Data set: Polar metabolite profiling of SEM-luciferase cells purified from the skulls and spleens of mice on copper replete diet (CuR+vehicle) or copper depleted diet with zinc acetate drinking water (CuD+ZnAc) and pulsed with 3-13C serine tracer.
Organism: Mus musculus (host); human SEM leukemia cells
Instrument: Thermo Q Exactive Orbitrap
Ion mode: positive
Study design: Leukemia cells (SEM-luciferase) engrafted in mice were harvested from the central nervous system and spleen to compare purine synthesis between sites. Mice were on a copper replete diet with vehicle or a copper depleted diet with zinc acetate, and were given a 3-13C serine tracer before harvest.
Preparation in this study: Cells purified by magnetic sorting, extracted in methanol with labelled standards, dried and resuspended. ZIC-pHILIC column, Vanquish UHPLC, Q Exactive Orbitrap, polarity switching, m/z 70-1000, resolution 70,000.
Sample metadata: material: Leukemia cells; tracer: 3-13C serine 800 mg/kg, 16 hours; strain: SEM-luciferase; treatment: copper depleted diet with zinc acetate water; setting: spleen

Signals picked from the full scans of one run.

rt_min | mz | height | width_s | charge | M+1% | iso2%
3.07 | 245.059 | 1.8e5 | 11 | - | - | -
3.07 | 419.090 | 1.6e5 | 54 | - | - | -
3.09 | 428.926 | 2.7e5 | 42 | - | - | -
3.09 | 492.955 | 1.4e5 | 32 | - | - | -
3.09 | 165.017 | 1.2e5 | 6 | - | - | -
3.11 | 845.410 | 4.2e5 | 45 | - | - | -
3.11 | 75.099 | 1.8e5 | 55 | - | - | -
3.11 | 140.070 | 1.5e5 | 14 | - | - | -
3.11 | 158.164 | 1.3e5 | 15 | - | - | -
3.11 | 152.070 | 1.2e5 | 41 | - | - | -
3.13 | 830.876 | 5.5e5 | 39 | 1 | 33 | 28
3.13 | 412.913 | 5.4e5 | 31 | - | - | -
3.13 | 445.993 | 4.3e5 | 40 | - | - | -
3.13 | 197.127 | 3.3e5 | 17 | - | - | -
3.13 | 436.906 | 2.8e5 | 52 | - | - | -
3.13 | 254.102 | 2.5e5 | 82 | - | - | -
3.13 | 261.123 | 2.5e5 | 23 | - | - | -
3.13 | 614.449 | 2.2e5 | 59 | - | - | -
3.13 | 446.201 | 2.2e5 | 18 | - | - | -
3.13 | 443.015 | 2.1e5 | 15 | - | - | -
3.13 | 577.380 | 2.0e5 | 64 | - | - | -
3.13 | 326.994 | 2.0e5 | 69 | - | - | -
3.13 | 234.144 | 1.8e5 | 8 | - | - | -
3.13 | 796.509 | 1.3e5 | 24 | - | - | -
3.13 | 290.230 | 1.3e5 | 14 | - | - | -
3.13 | 418.925 | 1.3e5 | 23 | - | - | -
3.13 | 86.951 | 1.1e5 | 8 | - | - | -
3.15 | 90.547 | 3.7e5 | 62 | - | - | -
3.15 | 150.026 | 2.6e5 | 88 | - | - | -
3.15 | 72.049 | 2.3e5 | 72 | - | - | -
3.15 | 869.915 | 2.1e5 | 57 | - | - | -
3.15 | 203.102 | 1.9e5 | 18 | - | - | -
3.15 | 297.231 | 1.9e5 | 70 | - | - | -
3.15 | 136.111 | 1.8e5 | 70 | - | - | -
3.17 | 85.076 | 5.9e5 | 5 | - | - | -
3.17 | 403.096 | 2.2e5 | 37 | - | - | -
3.17 | 186.075 | 2.2e5 | 36 | - | - | -
3.19 | 420.933 | 6.6e5 | 41 | - | - | -
3.19 | 222.028 | 1.6e5 | 9 | - | - | -
3.21 | 71.939 | 6.8e5 | 82 | - | - | -
3.21 | 71.938 | 5.2e5 | 70 | - | - | -
3.21 | 271.037 | 1.7e5 | 10 | - | - | -
3.21 | 112.050 | 1.5e5 | 20 | - | - | -
3.21 | 381.152 | 1.4e5 | 25 | - | - | -
3.21 | 302.221 | 1.2e5 | 33 | - | - | -
3.21 | 87.399 | 1.2e5 | 13 | - | - | -
3.21 | 250.981 | 1.1e5 | 14 | - | - | -
3.23 | 184.096 | 2.3e5 | 52 | - | - | -
3.23 | 283.180 | 1.7e5 | 134 | - | - | -
3.23 | 420.295 | 1.5e5 | 121 | - | - | -
3.25 | 280.153 | 2.6e5 | 78 | - | - | -
3.25 | 168.065 | 2.2e5 | 31 | - | - | -
3.25 | 141.065 | 1.7e5 | 48 | - | - | -
3.25 | 90.108 | 1.6e5 | 11 | - | - | -
3.25 | 240.191 | 1.4e5 | 110 | - | - | -
3.25 | 142.122 | 1.3e5 | 79 | - | - | -
3.25 | 180.174 | 1.1e5 | 6 | - | - | -
3.25 | 90.658 | 1.0e5 | 10 | - | - | -
3.27 | 113.070 | 6.2e5 | 18 | - | - | -
3.27 | 95.060 | 1.5e5 | 23 | - | - | -
3.27 | 150.054 | 1.3e5 | 16 | - | - | -
3.27 | 171.185 | 1.3e5 | 10 | - | - | -
3.28 | 73.076 | 7.9e5 | 6 | - | - | -
3.28 | 136.086 | 3.3e5 | 6 | - | - | -
3.28 | 198.086 | 2.8e5 | 51 | - | - | -
3.28 | 225.066 | 2.3e5 | 11 | - | - | -
3.28 | 150.127 | 1.6e5 | 26 | - | - | -
3.28 | 421.312 | 1.6e5 | 70 | - | - | -
3.28 | 477.279 | 9.4e4 | 7 | - | - | -
3.32 | 131.033 | 4.5e5 | 13 | - | - | -
3.32 | 658.475 | 1.5e5 | 83 | - | - | -
3.32 | 163.132 | 1.4e5 | 14 | - | - | -
3.32 | 227.172 | 1.3e5 | 36 | - | - | -
3.34 | 131.085 | 9.7e4 | 14 | - | - | -
3.36 | 402.983 | 1.9e5 | 45 | - | - | -
3.36 | 333.285 | 1.4e5 | 11 | - | - | -
3.36 | 210.183 | 1.1e5 | 18 | - | - | -
3.38 | 258.162 | 1.5e5 | 69 | - | - | -
3.38 | 174.127 | 1.2e5 | 31 | - | - | -
3.38 | 334.296 | 1.0e5 | 9 | - | - | -
3.40 | 202.106 | 3.8e5 | 55 | - | - | -
3.40 | 437.348 | 1.4e5 | 14 | - | - | -
3.40 | 905.565 | 1.3e5 | 11 | - | - | -
3.40 | 296.246 | 1.1e5 | 34 | - | - | -
3.40 | 483.378 | 1.0e5 | 10 | - | - | -
3.40 | 772.552 | 1.0e5 | 8 | - | - | -
3.42 | 126.066 | 2.2e5 | 23 | - | - | -
3.42 | 111.055 | 1.7e5 | 21 | - | - | -
3.42 | 833.557 | 1.3e5 | 24 | - | - | -
3.42 | 200.127 | 1.1e5 | 31 | - | - | -
3.44 | 328.991 | 1.6e5 | 55 | - | - | -
3.44 | 512.382 | 1.5e5 | 11 | - | - | -
3.44 | 200.183 | 1.2e5 | 10 | - | - | -
3.44 | 222.145 | 1.1e5 | 18 | - | - | -
3.46 | 791.935 | 2.5e5 | 17 | - | - | -
3.46 | 125.082 | 1.3e5 | 32 | - | - | -
3.48 | 343.097 | 3.2e5 | 37 | - | - | -
3.48 | 362.141 | 1.7e5 | 36 | - | - | -
3.48 | 172.060 | 1.7e5 | 22 | - | - | -
3.48 | 394.267 | 1.5e5 | 14 | - | - | -
3.48 | 380.318 | 1.4e5 | 29 | - | - | -
3.48 | 537.156 | 1.2e5 | 25 | - | - | -
3.48 | 114.054 | 1.1e5 | 8 | - | - | -
3.48 | 439.356 | 1.1e5 | 15 | - | - | -
3.48 | 171.076 | 1.0e5 | 13 | - | - | -
3.50 | 85.076 | 7.6e5 | 5 | - | - | -
3.50 | 359.188 | 1.5e5 | 16 | - | - | -
3.50 | 234.144 | 1.5e5 | 61 | - | - | -
3.50 | 208.204 | 1.2e5 | 13 | - | - | -
3.50 | 286.088 | 1.2e5 | 11 | - | - | -
3.50 | 445.309 | 1.1e5 | 44 | - | - | -
3.51 | 369.332 | 2.3e5 | 36 | - | - | -
3.51 | 356.263 | 1.6e5 | 26 | - | - | -
3.53 | 73.076 | 8.1e5 | 11 | - | - | -
3.53 | 157.096 | 1.8e5 | 21 | - | - | -
3.55 | 241.150 | 5.5e5 | 24 | - | - | -
3.55 | 427.048 | 1.6e5 | 74 | - | - | -
3.55 | 188.127 | 1.4e5 | 25 | - | - | -
3.55 | 271.087 | 1.3e5 | 14 | - | - | -
3.55 | 156.137 | 1.2e5 | 28 | - | - | -
3.55 | 182.164 | 1.2e5 | 11 | - | - | -
3.55 | 115.086 | 1.1e5 | 30 | - | - | -
3.55 | 445.151 | 1.1e5 | 22 | - | - | -
3.55 | 338.020 | 1.0e5 | 11 | - | - | -
3.55 | 147.080 | 9.9e4 | 11 | - | - | -
3.57 | 150.112 | 8.0e5 | 25 | - | - | -
3.57 | 85.076 | 7.5e5 | 3 | - | - | -
3.57 | 270.053 | 3.3e5 | 32 | - | - | -
3.57 | 72.080 | 1.5e5 | 10 | - | - | -
3.57 | 264.070 | 1.4e5 | 15 | - | - | -
3.57 | 496.310 | 1.1e5 | 14 | - | - | -
3.57 | 174.184 | 1.1e5 | 8 | - | - | -
3.57 | 270.235 | 1.1e5 | 13 | - | - | -
3.59 | 154.097 | 2.0e5 | 22 | - | - | -
3.59 | 239.171 | 1.7e5 | 21 | - | - | -
3.61 | 604.319 | 1.5e5 | 7 | - | - | -
3.61 | 652.377 | 1.2e5 | 9 | - | - | -
3.63 | 229.150 | 2.7e5 | 23 | - | - | -
3.63 | 246.127 | 1.4e5 | 21 | - | - | -
3.63 | 319.006 | 1.1e5 | 20 | - | - | -
3.65 | 560.294 | 1.4e5 | 9 | - | - | -
3.65 | 484.224 | 1.3e5 | 13 | - | - | -
3.65 | 356.151 | 1.1e5 | 10 | - | - | -
3.65 | 123.116 | 8.9e4 | 13 | - | - | -
3.67 | 210.131 | 2.4e5 | 18 | - | - | -
3.67 | 516.268 | 1.4e5 | 9 | - | - | -
3.67 | 178.158 | 1.2e5 | 30 | - | - | -
3.67 | 199.143 | 1.2e5 | 13 | - | - | -
3.67 | 144.101 | 1.1e5 | 10 | - | - | -
3.67 | 131.085 | 1.1e5 | 10 | - | - | -
3.69 | 162.075 | 3.7e5 | 26 | - | - | -
3.69 | 180.174 | 1.3e5 | 28 | - | - | -
3.69 | 181.158 | 1.3e5 | 39 | - | - | -
3.69 | 171.185 | 1.0e5 | 31 | - | - | -
3.71 | 203.061 | 2.1e5 | 77 | - | - | -
3.71 | 295.142 | 1.7e5 | 70 | - | - | -
3.71 | 191.142 | 1.6e5 | 56 | - | - | -
3.71 | 459.041 | 1.5e5 | 20 | - | - | -
3.71 | 173.132 | 1.4e5 | 40 | - | - | -
3.71 | 796.552 | 1.2e5 | 24 | - | - | -
3.71 | 217.137 | 1.2e5 | 21 | - | - | -
3.71 | 904.562 | 1.1e5 | 11 | - | - | -
3.71 | 774.567 | 1.1e5 | 7 | - | - | -
3.71 | 95.060 | 1.1e5 | 38 | - | - | -
3.71 | 832.874 | 1.0e5 | 9 | - | - | -
3.71 | 183.137 | 9.3e4 | 8 | - | - | -
3.71 | 135.080 | 9.1e4 | 9 | - | - | -
3.73 | 165.113 | 1.5e5 | 26 | - | - | -
3.73 | 796.510 | 1.2e5 | 17 | - | - | -
3.73 | 395.973 | 1.1e5 | 5 | - | - | -
3.74 | 158.117 | 2.1e5 | 24 | - | - | -
3.74 | 283.069 | 1.9e5 | 61 | - | - | -
3.74 | 299.150 | 1.8e5 | 78 | - | - | -
3.74 | 413.759 | 1.4e5 | 37 | - | - | -
3.76 | 146.117 | 2.2e5 | 25 | - | - | -
3.76 | 537.157 | 1.1e5 | 22 | - | - | -
3.76 | 175.115 | 9.2e4 | 24 | - | - | -
3.78 | 103.054 | 3.8e5 | 30 | - | - | -
3.78 | 85.076 | 2.7e5 | 10 | - | - | -
3.78 | 814.938 | 1.6e5 | 62 | - | - | -
3.78 | 215.136 | 1.3e5 | 14 | - | - | -
3.78 | 281.165 | 1.2e5 | 10 | - | - | -
3.78 | 333.285 | 1.2e5 | 40 | - | - | -
3.78 | 132.065 | 1.1e5 | 21 | - | - | -
3.78 | 178.117 | 9.7e4 | 9 | - | - | -
3.80 | 111.081 | 5.8e5 | 26 | - | - | -
3.80 | 144.080 | 2.0e5 | 30 | - | - | -
3.80 | 311.025 | 1.8e5 | 17 | - | - | -
3.80 | 337.315 | 1.8e5 | 70 | - | - | -
3.80 | 158.089 | 1.8e5 | 18 | - | - | -
3.80 | 413.938 | 1.5e5 | 14 | - | - | -
3.80 | 315.040 | 1.4e5 | 24 | - | - | -
3.80 | 756.521 | 1.3e5 | 5 | - | - | -
3.80 | 306.070 | 1.3e5 | 17 | - | - | -
3.80 | 718.504 | 9.8e4 | 10 | - | - | -
3.80 | 437.349 | 9.6e4 | 15 | - | - | -
3.80 | 116.143 | 9.5e4 | 9 | - | - | -
3.80 | 84.508 | 9.2e4 | 43 | - | - | -
3.80 | 135.101 | 8.3e4 | 7 | - | - | -
3.82 | 334.099 | 4.6e5 | 18 | - | - | -
3.82 | 140.081 | 2.7e5 | 17 | - | - | -
3.82 | 112.039 | 1.7e5 | 31 | - | - | -
3.82 | 512.382 | 1.5e5 | 45 | - | - | -
3.82 | 271.037 | 1.3e5 | 21 | - | - | -
3.82 | 131.049 | 1.2e5 | 8 | - | - | -
3.82 | 502.213 | 1.1e5 | 39 | - | - | -
3.82 | 338.143 | 1.1e5 | 7 | - | - | -
3.82 | 740.489 | 1.1e5 | 11 | - | - | -
3.82 | 445.151 | 1.1e5 | 17 | - | - | -
3.82 | 87.399 | 7.7e4 | 15 | - | - | -
3.84 | 118.065 | 6.6e5 | 32 | - | - | -
3.84 | 190.085 | 2.1e5 | 25 | - | - | -
3.84 | 356.262 | 1.3e5 | 28 | - | - | -
3.84 | 228.228 | 1.3e5 | 36 | - | - | -
3.86 | 288.207 | 1.6e5 | 8 | - | - | -
3.86 | 171.102 | 1.4e5 | 22 | - | - | -
3.86 | 91.054 | 1.1e5 | 33 | - | - | -
3.86 | 213.158 | 9.7e4 | 25 | - | - | -
3.88 | 256.257 | 2.8e5 | 60 | - | - | -
3.88 | 207.111 | 1.3e5 | 18 | - | - | -
3.88 | 182.189 | 9.3e4 | 9 | - | - | -
3.90 | 152.107 | 2.6e5 | 31 | - | - | -
3.90 | 347.092 | 1.7e5 | 16 | - | - | -
3.90 | 414.211 | 1.6e5 | 22 | - | - | -
3.90 | 200.127 | 1.4e5 | 36 | - | - | -
3.90 | 90.217 | 1.2e5 | 55 | - | - | -
3.90 | 173.132 | 1.1e5 | 21 | - | - | -
3.90 | 340.341 | 8.9e4 | 10 | - | - | -
3.92 | 199.115 | 1.3e5 | 26 | - | - | -
3.92 | 128.107 | 1.2e5 | 26 | - | - | -
3.92 | 184.169 | 9.4e4 | 15 | - | - | -
3.94 | 262.157 | 3.9e5 | 26 | - | - | -
3.94 | 310.298 | 2.9e5 | 64 | - | - | -
3.94 | 336.009 | 2.5e5 | 72 | - | - | -
3.94 | 313.225 | 1.4e5 | 23 | - | - | -
3.94 | 289.062 | 1.3e5 | 7 | - | - | -
3.94 | 176.121 | 1.3e5 | 7 | - | - | -
3.94 | 114.072 | 1.1e5 | 22 | - | - | -
3.94 | 484.224 | 1.1e5 | 13 | - | - | -
3.94 | 247.160 | 9.2e4 | 13 | - | - | -
3.95 | 89.995 | 7.5e5 | 82 | - | - | -
3.95 | 396.957 | 2.4e5 | 55 | - | - | -
3.95 | 282.269 | 2.0e5 | 87 | - | - | -
3.95 | 284.285 | 1.7e5 | 69 | - | - | -
3.95 | 271.219 | 1.2e5 | 18 | - | - | -
3.95 | 281.165 | 1.1e5 | 41 | - | - | -
3.97 | 103.500 | 1.9e5 | 80 | - | - | -
3.97 | 282.106 | 1.1e5 | 6 | - | - | -
3.97 | 123.116 | 9.8e4 | 6 | - | - | -
3.99 | 244.148 | 9.1e4 | 29 | - | - | -
3.99 | 483.378 | 9.1e4 | 8 | - | - | -
4.01 | 165.017 | 1.7e5 | 60 | - | - | -
4.01 | 217.067 | 1.2e5 | 21 | - | - | -
4.01 | 131.085 | 1.1e5 | 53 | - | - | -
4.01 | 378.150 | 1.1e5 | 31 | - | - | -
4.01 | 246.164 | 1.1e5 | 10 | - | - | -
4.01 | 752.374 | 9.9e4 | 8 | - | - | -
4.01 | 158.164 | 8.9e4 | 17 | - | - | -
4.03 | 270.307 | 1.7e5 | 39 | - | - | -
4.03 | 126.066 | 1.4e5 | 12 | - | - | -
4.03 | 111.055 | 1.1e5 | 17 | - | - | -
4.03 | 182.080 | 1.0e5 | 13 | - | - | -
4.05 | 379.953 | 3.0e5 | 71 | - | - | -
4.05 | 231.093 | 1.8e5 | 23 | - | - | -
4.05 | 448.207 | 7.9e4 | 7 | - | - | -
4.07 | 201.086 | 3.2e5 | 22 | - | - | -
4.07 | 272.214 | 1.0e5 | 18 | - | - | -
4.07 | 167.092 | 6.9e4 | 7 | - | - | -
4.09 | 120.044 | 3.1e5 | 85 | - | - | -
4.09 | 417.985 | 2.4e5 | 26 | - | - | -
4.09 | 350.141 | 1.5e5 | 64 | - | - | -
4.09 | 831.878 | 1.2e5 | 14 | - | - | -
4.09 | 152.033 | 1.0e5 | 23 | - | - | -
4.09 | 336.296 | 8.6e4 | 10 | - | - | -
4.09 | 184.132 | 8.5e4 | 21 | - | - | -
4.09 | 234.180 | 7.2e4 | 15 | - | - | -
4.11 | 414.006 | 6.0e5 | 67 | - | - | -
4.11 | 311.210 | 1.1e5 | 25 | - | - | -
4.11 | 282.123 | 9.7e4 | 14 | - | - | -
4.11 | 256.169 | 8.8e4 | 23 | - | - | -
4.13 | 414.028 | 1.7e5 | 66 | - | - | -
4.13 | 543.998 | 1.6e5 | 25 | - | - | -
4.13 | 413.753 | 1.5e5 | 14 | - | - | -
4.13 | 431.358 | 1.2e5 | 23 | - | - | -
4.13 | 183.075 | 1.1e5 | 14 | - | - | -
4.13 | 449.942 | 8.3e4 | 8 | - | - | -
4.15 | 116.106 | 8.8e4 | 15 | - | - | -
4.15 | 147.080 | 8.7e4 | 23 | - | - | -
4.15 | 154.085 | 7.6e4 | 13 | - | - | -
4.17 | 149.063 | 1.6e5 | 25 | - | - | -
4.17 | 148.096 | 1.2e5 | 31 | - | - | -
4.17 | 156.138 | 1.1e5 | 30 | - | - | -
4.17 | 227.124 | 8.7e4 | 9 | - | - | -
4.17 | 90.659 | 6.3e4 | 10 | - | - | -
4.18 | 204.110 | 2.0e5 | 9 | - | - | -
4.18 | 414.207 | 1.5e5 | 14 | - | - | -
4.18 | 483.378 | 9.6e4 | 14 | - | - | -
4.18 | 171.185 | 8.7e4 | 15 | - | - | -
4.18 | 182.164 | 8.3e4 | 10 | - | - | -
4.18 | 350.969 | 7.8e4 | 6 | - | - | -
4.18 | 257.216 | 7.1e4 | 7 | - | - | -
4.20 | 413.946 | 3.0e5 | 85 | - | - | -
4.20 | 492.955 | 1.3e5 | 34 | - | - | -
4.20 | 145.985 | 1.0e5 | 29 | - | - | -
4.20 | 290.231 | 1.0e5 | 8 | - | - | -
4.20 | 277.190 | 7.8e4 | 8 | - | - | -
4.22 | 413.960 | 8.0e5 | 76 | - | - | -
4.22 | 163.075 | 1.2e5 | 39 | - | - | -
4.24 | 142.062 | 1.8e5 | 16 | - | - | -
4.24 | 380.945 | 1.6e5 | 68 | - | - | -
4.24 | 115.086 | 9.9e4 | 20 | - | - | -
4.24 | 147.116 | 8.1e4 | 10 | - | - | -
4.24 | 679.397 | 7.5e4 | 9 | - | - | -
4.28 | 205.118 | 1.4e5 | 32 | - | - | -
4.28 | 321.301 | 1.1e5 | 24 | - | - | -
4.28 | 608.351 | 9.6e4 | 7 | - | - | -
4.28 | 277.170 | 9.4e4 | 11 | - | - | -
4.30 | 145.049 | 1.1e5 | 22 | - | - | -
4.30 | 215.136 | 8.4e4 | 23 | - | - | -
4.30 | 123.099 | 8.0e4 | 8 | - | - | -
4.30 | 144.174 | 7.7e4 | 14 | - | - | -
4.32 | 144.101 | 4.0e5 | 29 | - | - | -
4.32 | 85.028 | 2.2e5 | 31 | - | - | -
4.32 | 445.309 | 1.0e5 | 10 | - | - | -
4.32 | 753.487 | 9.0e4 | 8 | - | - | -
4.32 | 261.061 | 6.5e4 | 8 | - | - | -
4.36 | 414.205 | 1.5e5 | 14 | - | - | -
4.36 | 204.198 | 9.4e4 | 17 | - | - | -
4.36 | 182.164 | 9.0e4 | 7 | - | - | -
4.36 | 168.157 | 7.2e4 | 11 | - | - | -
4.36 | 87.399 | 6.1e4 | 13 | - | - | -
4.38 | 204.113 | 2.7e5 | 26 | - | - | -
4.38 | 158.190 | 2.0e5 | 52 | - | - | -
4.38 | 395.973 | 1.9e5 | 37 | - | - | -
4.38 | 180.145 | 1.5e5 | 14 | - | - | -
4.38 | 334.296 | 1.5e5 | 59 | - | - | -
4.38 | 162.112 | 9.4e4 | 10 | - | - | -
4.38 | 413.000 | 8.3e4 | 9 | - | - | -
4.38 | 271.219 | 8.3e4 | 15 | - | - | -
4.40 | 202.070 | 5.9e5 | 24 | - | - | -
4.40 | 204.111 | 4.6e5 | 26 | - | - | -
4.40 | 206.125 | 3.6e5 | 33 | - | - | -
4.40 | 414.020 | 3.4e5 | 62 | - | - | -
4.40 | 90.106 | 1.9e5 | 76 | - | - | -
4.40 | 204.134 | 1.4e5 | 21 | - | - | -
4.40 | 354.970 | 9.6e4 | 21 | - | - | -
4.40 | 72.080 | 7.5e4 | 15 | - | - | -
4.41 | 90.108 | 2.5e5 | 77 | - | - | -
4.41 | 204.042 | 1.0e5 | 24 | - | - | -
4.41 | 270.235 | 8.1e4 | 10 | - | - | -
4.43 | 103.955 | 9.1e4 | 6 | - | - | -
4.43 | 290.231 | 7.2e4 | 9 | - | - | -
4.45 | 209.090 | 1.3e5 | 21 | - | - | -
4.45 | 250.086 | 1.2e5 | 8 | - | - | -
4.47 | 73.076 | 3.9e5 | 10 | - | - | -
4.47 | 413.755 | 1.4e5 | 13 | - | - | -
4.47 | 166.097 | 1.3e5 | 43 | - | - | -
4.47 | 156.076 | 1.1e5 | 13 | - | - | -
4.49 | 417.974 | 2.2e5 | 67 | - | - | -
4.51 | 345.070 | 7.1e5 | 7 | - | - | -
4.51 | 398.955 | 6.4e5 | 9 | - | - | -
4.51 | 271.030 | 3.8e5 | 13 | - | - | -
4.51 | 136.086 | 1.9e5 | 15 | - | - | -
4.51 | 215.064 | 1.9e5 | 32 | - | - | -
4.51 | 186.112 | 1.3e5 | 28 | - | - | -
4.51 | 682.453 | 1.3e5 | 86 | - | - | -
4.53 | 201.051 | 5.8e5 | 9 | - | - | -
4.53 | 269.203 | 2.2e5 | 22 | - | - | -
4.53 | 144.065 | 2.1e5 | 75 | - | - | -
4.53 | 291.050 | 1.8e5 | 13 | - | - | -
4.53 | 219.054 | 1.8e5 | 37 | - | - | -
4.53 | 415.074 | 1.7e5 | 6 | - | - | -
4.53 | 262.157 | 1.3e5 | 9 | - | - | -
4.53 | 174.075 | 1.3e5 | 17 | - | - | -
4.53 | 334.099 | 1.2e5 | 8 | - | - | -
4.53 | 163.132 | 1.1e5 | 9 | - | - | -
4.53 | 187.180 | 9.9e4 | 13 | - | - | -
4.55 | 168.010 | 4.7e5 | 20 | - | - | -
4.55 | 791.935 | 2.5e5 | 11 | - | - | -
4.55 | 366.986 | 2.5e5 | 17 | - | - | -
4.55 | 696.987 | 2.0e5 | 15 | - | - | -
4.55 | 381.152 | 1.7e5 | 39 | - | - | -
4.55 | 141.065 | 1.6e5 | 18 | - | - | -
4.55 | 520.298 | 1.6e5 | 22 | - | - | -
4.55 | 421.312 | 1.6e5 | 15 | - | - | -
4.55 | 171.185 | 1.5e5 | 16 | - | - | -
4.55 | 145.985 | 1.4e5 | 16 | - | - | -
4.55 | 112.039 | 1.4e5 | 37 | - | - | -
4.55 | 537.157 | 1.4e5 | 48 | - | - | -
4.55 | 350.141 | 1.3e5 | 38 | - | - | -
4.55 | 171.076 | 1.3e5 | 20 | - | - | -
4.55 | 210.183 | 1.2e5 | 20 | - | - | -
4.55 | 484.224 | 1.2e5 | 15 | - | - | -
4.55 | 178.158 | 1.1e5 | 23 | - | - | -
4.55 | 445.151 | 1.1e5 | 25 | - | - | -
4.55 | 160.096 | 1.0e5 | 18 | - | - | -
4.57 | 76.075 | 2.8e5 | 23 | - | - | -
4.57 | 869.915 | 2.2e5 | 24 | - | - | -
4.57 | 208.167 | 2.1e5 | 10 | - | - | -
4.57 | 733.523 | 1.6e5 | 21 | - | - | -
